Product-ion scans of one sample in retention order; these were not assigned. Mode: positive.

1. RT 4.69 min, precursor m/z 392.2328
5 to 25% | 358.2005,304.1199,291.1544,288.1585,287.1602,247.1267,223.0932,221.1098,199.0981,193.0801,191.0634,151.0360,147.0771
over 25% | 375.2080,374.2060,303.1162,293.1678,292.1638

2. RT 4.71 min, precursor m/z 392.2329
up to 5% | 288.1628,175.0694,151.0310,149.0255
5 to 25% | 357.2025,303.1175,287.1604,247.1294,245.1132,231.0983,223.0957,208.0689,193.0812,191.0642
over 25% | 375.2097,374.2079,293.1704,292.1653

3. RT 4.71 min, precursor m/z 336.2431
over 25% | 307.0737,303.1533,302.1167,279.2060,261.1834,257.1758,256.1678,242.1528,214.1179,200.1058,187.0885,172.1140,160.9859,156.0916,149.1307,137.0578,107.0835,105.0674

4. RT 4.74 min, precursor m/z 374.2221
over 25% | 358.2094,343.1780,341.2144,335.1834,332.1948,264.0618,243.1590,233.1153,230.1644,229.1180,227.1136,215.8057,207.1002,192.0733,159.1089,151.0348,135.0521,125.0929

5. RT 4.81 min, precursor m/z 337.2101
over 25% | 335.2172,335.1637,317.2088,301.2171,300.2113,234.1897,230.2045,220.1315,219.1331,206.0845,202.0499,180.1368,166.1157,161.1171,153.9849,149.1310,141.0522,91.0589

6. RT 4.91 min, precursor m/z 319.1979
over 25% | 317.2595,317.1685,300.2263,299.2058,287.2433,286.2226,282.0337,272.2231,262.0350,245.2073,220.1522,197.0346,186.9744,171.1151,163.1068,162.9728,123.1153,115.0390

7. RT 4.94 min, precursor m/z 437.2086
over 25% | 410.8214,404.2800,399.1697,390.1113,381.2046,361.2259,360.6624,359.2361,358.2278,337.1968,317.1760,303.1555,283.2414,258.1891,257.0645,256.0890,195.0975,120.0863

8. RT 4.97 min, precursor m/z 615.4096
5 to 25% | 531.2548,467.1397,443.1713,337.1942,336.2337,329.1726,321.1927,320.1876,317.1731,305.1687,289.1133,287.0660,277.1742,251.1157,227.0356,173.0608
over 25% | 319.1873

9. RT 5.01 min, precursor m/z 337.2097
over 25% | 335.2173,335.1736,307.2061,300.2548,289.2206,257.1493,256.1707,197.1312,181.1336,180.1357,179.1301,174.9722,167.1291,157.0834,145.0612,135.1157,108.0935,107.0840

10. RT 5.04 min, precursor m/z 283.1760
over 25% | 281.1335,267.2084,262.1215,257.2431,251.1614,249.1903,247.2370,224.1806,221.1541,218.1159,205.1629,199.0313,192.1395,177.1534,163.1472,163.1141,153.0331,121.1026

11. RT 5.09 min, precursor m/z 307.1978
5 to 25% | 298.0653,289.1776,264.1911,248.1350,247.1659,233.1462,208.1002,195.1001,193.1212,178.0969,177.0511,165.0850,141.0901,135.0765,63.9728
over 25% | 305.1695,247.1307,207.0980

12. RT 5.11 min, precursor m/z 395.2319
5 to 25% | 361.1899,345.6790,330.1663,320.1856,319.1876,315.1895,306.1384,211.0940
over 25% | 393.2121,392.2213,360.2237,359.2172,327.1993,305.1295,283.1660,263.1539,247.1286,151.0363

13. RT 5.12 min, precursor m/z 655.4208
5 to 25% | 397.2184,396.2195,392.2257,380.1953,359.2168,340.1945,339.1558,319.1912,307.1863,284.1701,283.1678,259.1559,245.8950,234.2935,202.0898,199.0736,135.0011
over 25% | 395.2165

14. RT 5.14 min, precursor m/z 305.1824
5 to 25% | 259.2105,243.2183,243.1003,205.1272,182.1522,167.1040,165.0503
over 25% | 303.2246,303.1504,303.1414,264.1950,247.1710,215.0815,207.0967,178.0951,177.0504,175.1087,109.0996

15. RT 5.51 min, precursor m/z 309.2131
5 to 25% | 292.1970,291.1908,289.1710,264.2031,250.1454,249.1754,221.1121,206.0819,195.0957,167.1019,149.0910,109.0954
over 25% | 307.1846,235.1299,209.1137,205.0799,194.1265,121.0604

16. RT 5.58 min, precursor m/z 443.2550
5 to 25% | 441.2915,418.2283,411.2783,400.3092,331.1823,326.2503,325.1789,317.1843,287.1624,285.1441,270.0135,147.1082
over 25% | 401.2284,399.2869,397.1945,384.2201,383.2191,205.0817

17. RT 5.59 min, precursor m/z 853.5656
5 to 25% | 485.2969,484.2943,453.2788,452.2726,437.1883,401.2315,394.2198,375.2067,374.2064,346.2248,333.2000,292.1621,269.0992,237.1068,236.0996,223.0928
over 25% | 393.2205,392.2169

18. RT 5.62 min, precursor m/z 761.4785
up to 5% | 394.2266,347.2180,346.2132,224.0966,148.0360
5 to 25% | 393.2213,374.2056,362.2072,269.0983,237.1111,236.1017,223.0937
over 25% | 392.2180

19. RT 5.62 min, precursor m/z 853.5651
up to 5% | 466.2819,375.2102,363.2066,362.2038,346.2066,332.1934,255.0791,148.0333
5 to 25% | 484.2995,452.2826,394.2241,374.2032,269.0952,237.1082,236.1004,223.0924
over 25% | 393.2185,392.2182

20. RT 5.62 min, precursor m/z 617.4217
5 to 25% | 393.2819,333.2072,333.1759,332.1885,314.1667,313.1746,291.1880,258.1082,257.1076,245.1113,244.1064,238.1139,235.1268,185.9982,173.0502,151.1112,119.0046
over 25% | 331.1830

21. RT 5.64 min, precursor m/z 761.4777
up to 5% | 394.2239,362.2062,360.1918,352.2299,332.1963,238.1227
5 to 25% | 375.2065,374.2053,269.1002,237.1099,236.1028,223.0941
over 25% | 393.2211,392.2173

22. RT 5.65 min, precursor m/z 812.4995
up to 5% | 148.0341
5 to 25% | 437.1933,419.2478,394.2220,393.2224,375.2129,374.2111,363.2107,360.1957,346.2108,309.2035,270.1043,269.0947,238.1111,237.1081,236.1063,223.0936
over 25% | 392.2171

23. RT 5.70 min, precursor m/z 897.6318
5 to 25% | 617.3983,497.2909,481.2726,383.1750,344.1840,323.1448,313.1751,199.0574
over 25% | 612.3854,611.3800,479.2668,343.1796,331.1855,325.1647,307.1579,247.0824,229.0736,211.0624

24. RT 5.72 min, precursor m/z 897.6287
5 to 25% | 617.4027,479.2643,383.1700,326.1686,313.1765,308.1596,261.0974,227.0591,103.9838
over 25% | 612.3825,611.3800,343.1775,331.1830,325.1664,307.1567,247.0826,229.0730,211.0620

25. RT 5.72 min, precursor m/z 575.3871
up to 5% | 149.0928
5 to 25% | 310.2050,307.1650,292.1967,290.1547,233.0904
over 25% | 309.2014,291.1899,289.1525

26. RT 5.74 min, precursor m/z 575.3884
up to 5% | 292.1931,149.0918
5 to 25% | 310.2054,307.1592,291.1905,290.1554,207.0970
over 25% | 309.2013,289.1526

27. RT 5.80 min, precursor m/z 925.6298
5 to 25% | 643.3767,642.3994,637.3782,617.3994,353.1689,343.1754,313.1710,309.1422,287.2148,241.0670
over 25% | 923.0171,922.0079,641.3962,640.3867,639.3785,355.1843,331.1840,229.0782

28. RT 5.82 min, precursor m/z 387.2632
5 to 25% | 385.2274,369.1850,353.2393,333.1242,311.1890,310.2060,309.1552,301.1377,291.1834,289.1506,282.1737,235.1246,230.0748,207.0956,177.0901,176.0534,174.9960
over 25% | 309.2023

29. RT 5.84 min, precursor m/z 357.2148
5 to 25% | 355.1788,339.1865,337.1735,312.1638,298.2199,287.1560,271.1577,258.1459,230.1219,227.1046,226.0999,216.1088,190.0962,149.0606,97.0450
over 25% | 311.1599,270.1564,229.1166

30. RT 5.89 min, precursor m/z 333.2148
up to 5% | 257.1156
5 to 25% | 331.2241,316.1931,301.2166,289.1554,259.1332,247.1306,245.1108,236.0962,229.0804,221.1136,207.0982,205.1147,193.0842,167.0694,135.0797,131.0048
over 25% | 204.1110

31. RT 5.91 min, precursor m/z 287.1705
over 25% | 285.1459,285.0834,266.9321,251.2000,233.0875,229.2002,215.1777,211.0662,173.1167,169.0159,165.1261,162.0635,159.1150,155.1082,149.1336,123.1163,115.0474,109.0975

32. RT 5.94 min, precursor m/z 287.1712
over 25% | 285.2900,285.1463,269.2256,260.1243,247.1730,233.0877,221.1068,215.0462,214.1678,213.0893,205.1200,201.1288,173.1152,161.1284,158.9669,155.1027,145.0915,99.0434

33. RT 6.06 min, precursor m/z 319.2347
over 25% | 317.2108,303.2350,302.2098,301.2105,300.1987,299.1980,271.2051,243.2893,242.2805,229.1236,226.1667,211.1418,191.0129,190.1252,171.1123,159.1098,147.1132,107.0817

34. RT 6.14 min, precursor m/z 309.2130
5 to 25% | 307.2520,307.2257,307.1910,307.0944,292.1944,291.1923,247.1667,235.1293,209.1047,208.1033,199.0285,180.0681,179.0023,166.0890,149.0922,121.0627
over 25% | 207.0968,179.0657

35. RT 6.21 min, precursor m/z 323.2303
up to 5% | 278.2181,247.2024,235.1262,181.0815
5 to 25% | 321.2073,305.2065,221.1138,207.0955,195.0972,181.1146,166.0941,164.1103
over 25% | 163.1077

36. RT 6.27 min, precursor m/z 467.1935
5 to 25% | 464.2060,464.1288,435.2874,417.1792,389.2656,355.1908,348.2888,226.1786,221.1096,208.1211,201.1711,195.0695,171.1137,141.1468,128.1139,105.0668
over 25% | 388.2516,387.2497

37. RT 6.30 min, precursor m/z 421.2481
5 to 25% | 419.2037,418.2216,385.2272,346.1985,345.2012,344.2560,339.1956,324.2151,321.1442,305.2111,235.1312,229.0760,216.1426,207.0988,165.0931,157.1006,141.0928
over 25% | 323.2165

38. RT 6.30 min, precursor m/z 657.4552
5 to 25% | 359.2153,346.2092,344.2618,343.2141,336.2152,324.2240,245.1116,229.1162,227.0984,207.0963,206.1282
over 25% | 358.2007,357.2007,345.1974,335.2189,323.2167,257.1092,229.0829

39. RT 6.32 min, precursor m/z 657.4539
5 to 25% | 359.2197,347.2426,346.2148,345.2043,344.2573,343.2182,257.1113,245.1092,229.0774,228.1085,217.0790,207.0966,186.0637,145.0206
over 25% | 358.2045,357.2024,335.2158,323.2149

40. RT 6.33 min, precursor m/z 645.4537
5 to 25% | 381.1882,347.2246,345.1993,344.2203,337.2166,336.2223,323.2125,317.2056,308.0024,295.9972,264.1282,229.0798,207.0986,199.0744,135.0745
over 25% | 335.2171,247.1303,206.1254

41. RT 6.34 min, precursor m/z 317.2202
over 25% | 315.1877,315.1524,301.2110,300.2000,299.1979,281.1882,272.2045,271.2043,231.1416,199.1090,187.1449,173.1284,161.0918,149.0927,145.0961,139.0712,109.0973,107.0860

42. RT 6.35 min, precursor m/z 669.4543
5 to 25% | 382.2201,371.1701,358.2031,340.2021,339.1866,336.2166,267.0684,257.1112,247.1266,228.1104,194.9388,187.1128,165.0542,153.0699,151.0458
over 25% | 359.2171,357.1999,335.2155

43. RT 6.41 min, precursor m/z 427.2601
up to 5% | 409.2313,379.1809,226.9483
5 to 25% | 381.2020,369.2265,368.2252,357.2012
over 25% | 367.2224

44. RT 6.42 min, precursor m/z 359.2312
5 to 25% | 357.2007,339.1876,273.1579,259.0976,231.0869,229.1093,205.0798,189.0856,171.0737,154.0836,135.0760,135.0447,123.1127,109.0682
over 25% | 231.1236,230.1242,229.0800,193.0817

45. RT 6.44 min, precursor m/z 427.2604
5 to 25% | 368.2235
over 25% | 367.2227

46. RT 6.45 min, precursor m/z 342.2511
5 to 25% | 340.1837,251.1781,233.1297,220.1318,161.1344
over 25% | 340.2198,327.1958,325.2103,323.1866,307.2048,271.1643,225.1675,159.1110,158.9990,154.0809,145.1015,119.0818,109.0636

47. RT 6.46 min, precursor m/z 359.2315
up to 5% | 357.2355,341.2073,272.1292,262.1156,247.1321,193.0801,150.0636
5 to 25% | 357.2009,231.1290,229.1180,189.0863,135.0776
over 25% | 271.1292,230.1263

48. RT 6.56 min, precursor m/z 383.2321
5 to 25% | 381.2685,363.1852,344.2606,324.0290,309.1322,298.1619,285.1445,273.1458,256.0987,215.0975,202.0972
over 25% | 381.2036,365.2056,297.1437,256.1413,255.0908,216.1076,183.1052

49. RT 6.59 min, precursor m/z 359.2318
5 to 25% | 256.1581,219.0955,185.1335
over 25% | 357.1968,341.2017,339.1871,272.1294,271.1299,263.1570,231.1357,231.0953,230.1246,229.0795,191.0972,190.0945,186.0594,175.1097,151.0373

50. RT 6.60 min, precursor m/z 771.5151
over 25% | 713.0918,499.1423,459.2725,407.2628,403.8797,402.1955,398.2316,393.2625,389.1839,377.2035,364.8626,361.2295,359.2259,356.1444,261.8574,214.0987,120.0579,109.0954

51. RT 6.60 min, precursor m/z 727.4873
over 25% | 724.4202,647.3145,639.2127,633.3236,522.0193,483.1967,440.2599,403.2358,403.2000,383.2346,371.1588,343.2113,327.1787,317.2077,305.2000,218.0895,192.9819,165.1234

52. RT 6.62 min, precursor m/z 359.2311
5 to 25% | 342.2214,339.1946,320.2322,259.1209,229.0788,222.0780,219.0969,217.0799,207.0974,191.1051,189.0866
over 25% | 357.2018,341.2078,271.1280,231.0978,230.1251,190.0953,175.1065

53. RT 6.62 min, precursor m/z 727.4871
over 25% | 666.3553,591.2610,405.2817,405.2176,396.2251,390.2259,388.2154,372.2519,372.2148,361.2339,348.3008,343.2129,335.2278,333.1575,305.1519,253.0755,135.0776,107.0842

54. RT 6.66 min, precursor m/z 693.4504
5 to 25% | 691.3472,387.1571,383.2197,381.1996,368.2317,361.2453,357.2027,342.2079,341.2043,335.2095,309.2227,308.2260,271.1273,270.1647,190.0881
over 25% | 360.2224,359.2182,231.0990

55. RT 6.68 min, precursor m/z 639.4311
over 25% | 637.4248,553.3162,471.1361,449.2635,423.3201,377.1841,375.2345,363.2561,359.2242,341.2061,327.2147,319.2244,307.1677,302.2307,233.2222,179.0689,176.1458,147.9594

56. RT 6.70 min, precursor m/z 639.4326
over 25% | 619.4258,433.7401,376.2240,359.2125,353.0898,344.2113,342.2405,318.2061,317.2106,302.1443,301.1385,299.1626,253.1923,231.0926,217.1294,215.1922,199.0230,123.0798

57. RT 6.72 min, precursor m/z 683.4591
over 25% | 681.5128,681.4064,679.4978,406.2720,403.2397,385.2268,381.2061,376.2193,371.1646,365.2017,363.1897,362.2389,359.2242,349.1928,345.2396,344.1418,343.1457,256.1052

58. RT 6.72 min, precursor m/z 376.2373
over 25% | 374.2052,373.2339,361.2755,359.2794,326.1864,311.1017,301.1413,265.1016,264.1594,259.1754,230.1628,197.0011,181.1233,163.0611,161.1377,161.1023,127.0396,125.0553

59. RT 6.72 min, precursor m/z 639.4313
over 25% | 636.4766,619.4566,419.2520,376.2190,359.2185,343.1492,338.2430,337.2299,335.2291,323.2144,319.2267,317.2088,316.1793,301.2097,301.1449,201.0558,162.1093,155.0739

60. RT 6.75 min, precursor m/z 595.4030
over 25% | 593.4691,509.2683,468.5174,439.2958,434.2459,389.2075,365.2581,337.2380,328.1551,319.2213,317.2008,257.1011,243.1114,231.2144,229.0977,215.0696,170.9959,155.0687

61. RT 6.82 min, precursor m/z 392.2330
5 to 25% | 347.2148,257.1013,238.1104,224.0925,149.1317,132.0022,125.0597
over 25% | 379.2133,375.2137,374.2050,360.1951,348.2142,346.2105,269.1024,255.0817,239.0905,236.1050,223.0944

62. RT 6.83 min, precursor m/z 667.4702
5 to 25% | 665.4388,392.2172,359.2124,358.2225,353.1594,350.2422,337.2440,275.1173,269.0988,243.0898,236.0962,235.1290
over 25% | 371.2103,354.2012,353.1985,335.1877,257.1051,239.0950

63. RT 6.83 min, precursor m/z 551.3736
5 to 25% | 422.9242,303.1434,257.0963,237.1445,201.0958,154.9993
over 25% | 466.2506,465.2480,423.9184,421.9204,419.9214,287.1470,205.9876,203.9902,201.9934,168.0107,166.0172,132.0365

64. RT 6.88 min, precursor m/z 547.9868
5 to 25% | 415.9217,391.9318,389.9357,303.1451,238.9503,229.0887,215.0843,203.0001,201.9932,168.0169,166.0176,96.1238,95.0729
over 25% | 421.9238,419.9215,417.9258,205.9839,203.9899

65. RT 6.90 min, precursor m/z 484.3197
5 to 25% | 429.2388,424.2826,371.2124,359.2036,341.1824,335.2125,328.2379,301.2073,186.1205,175.1486,159.1174
over 25% | 466.2928,398.2632,397.2571,339.2428,338.2436,337.2340,185.1135

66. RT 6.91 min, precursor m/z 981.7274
5 to 25% | 668.5103,411.2030,372.2162,341.2016,336.1901,257.1017,247.0851,230.0832,188.0765
over 25% | 673.4583,668.4416,667.4439,371.2084,359.2143,353.1969,335.1872,229.0716,211.0629

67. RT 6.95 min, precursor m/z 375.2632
5 to 25% | 361.2832,263.1220,263.0768,261.1724,211.0579,205.1860,156.1167,146.9856,145.9450,120.0800,119.0115
over 25% | 373.2324,295.1728,277.2146,233.2318,230.1263,189.0868,105.0712

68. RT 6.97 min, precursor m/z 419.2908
over 25% | 417.2675,399.2547,385.2297,367.3342,341.2100,339.2370,338.2400,337.2224,293.1281,250.1169,247.1480,229.0856,207.0988,196.0688,192.0733,173.0270,155.0701,140.1484

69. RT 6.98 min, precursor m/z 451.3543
5 to 25% | 435.3350,431.2771,417.3293,415.3154,321.2446,271.1302,245.2242,172.1185,171.1103,143.0807
over 25% | 449.2930,434.3296,433.3289,338.2377,337.2331,323.2248,207.0976,155.1073

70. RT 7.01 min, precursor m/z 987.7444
up to 5% | 357.1952,247.1021
5 to 25% | 674.4597,671.4383,669.4485,361.2242,360.2184,358.2077,343.2163,342.2111,335.1926,227.0515,217.0801,211.0571
over 25% | 673.4589,359.2144,341.2034,229.0778

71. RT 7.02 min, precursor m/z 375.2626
5 to 25% | 325.7281,297.2330,273.1162,269.0037,185.1358,161.0967
over 25% | 373.3031,373.2317,347.3010,309.2208,301.1309,279.1555,272.1730,271.1291,235.1877,222.1198,183.0968,105.0688

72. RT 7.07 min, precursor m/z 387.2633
5 to 25% | 373.3135,345.1724,312.2168,307.1681,296.1992,235.1276,193.1287,193.0236,191.1395,187.1092,181.9652
over 25% | 385.2827,385.2336,385.1717,221.1248,215.1077,179.0664,173.1265

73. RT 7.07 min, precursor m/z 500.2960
over 25% | 497.3409,497.2725,441.2967,440.2505,433.2846,415.2794,379.1081,344.1895,316.1628,316.0464,306.2025,273.9333,239.1043,186.1424,185.1309,174.0390,163.1474,150.0538

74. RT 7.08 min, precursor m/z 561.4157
over 25% | 542.2486,529.2892,521.1562,461.2482,414.1769,407.8780,387.2979,343.2301,341.2454,320.2213,313.2079,270.3139,263.1314,261.9833,249.1706,245.1248,229.1762,162.0839

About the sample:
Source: Cyanobacteria
Instrument: maXis
Preparation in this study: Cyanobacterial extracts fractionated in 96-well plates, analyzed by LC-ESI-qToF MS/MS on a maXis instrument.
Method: LC-ESI-qToF MS/MS, maXis
Project: Cyanobacteria
Accession: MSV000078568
